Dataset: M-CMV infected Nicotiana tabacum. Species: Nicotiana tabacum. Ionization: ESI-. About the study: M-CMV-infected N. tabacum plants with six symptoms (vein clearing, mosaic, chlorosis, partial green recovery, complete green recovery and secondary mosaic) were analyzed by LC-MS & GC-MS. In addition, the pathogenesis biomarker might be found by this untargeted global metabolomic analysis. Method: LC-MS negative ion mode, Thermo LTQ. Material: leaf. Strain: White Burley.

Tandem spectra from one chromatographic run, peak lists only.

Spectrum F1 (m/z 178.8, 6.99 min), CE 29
**LARGE** 134.8	160.9
**MEDIUM** 142.8
**SMALL** 88.9	116.9	118.8	120.8	130.8	133.0	148.8	149.9	178.9

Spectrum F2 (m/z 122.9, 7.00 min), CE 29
**LARGE** 122.9
**MEDIUM** 78.8	103.9	104.7
**SMALL** 58.9	76.8	77.7	85.9	89.1	90.0	91.9	93.0	94.0	105.9

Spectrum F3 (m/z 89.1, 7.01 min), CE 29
**LARGE** 88.7

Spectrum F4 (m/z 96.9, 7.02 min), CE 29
**LARGE** 96.7
**SMALL** 52.7

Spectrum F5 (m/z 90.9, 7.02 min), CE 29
**LARGE** 90.7
**SMALL** 71.0	71.9	88.9

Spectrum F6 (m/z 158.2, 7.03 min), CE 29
**LARGE** 158.1
**SMALL** 96.9	112.8	114.9	128.9	139.0	141.1

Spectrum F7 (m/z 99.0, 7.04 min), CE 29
**LARGE** 98.7
**MEDIUM** 54.6

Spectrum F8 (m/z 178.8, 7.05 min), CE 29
**LARGE** 134.7
**MEDIUM** 142.8	160.8
**SMALL** 88.8	116.8	118.9	131.0	133.9	149.1	158.8	178.8

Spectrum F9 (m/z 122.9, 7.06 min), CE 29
**LARGE** 122.9
**MEDIUM** 104.7
**SMALL** 59.6	77.9	78.9	93.9	94.9	104.0	107.9

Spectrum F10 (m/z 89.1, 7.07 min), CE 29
**LARGE** 88.7
**SMALL** 86.9

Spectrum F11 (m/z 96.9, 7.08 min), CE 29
**LARGE** 96.8
**SMALL** 52.7

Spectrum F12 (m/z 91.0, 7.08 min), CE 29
**LARGE** 90.8
**SMALL** 76.9
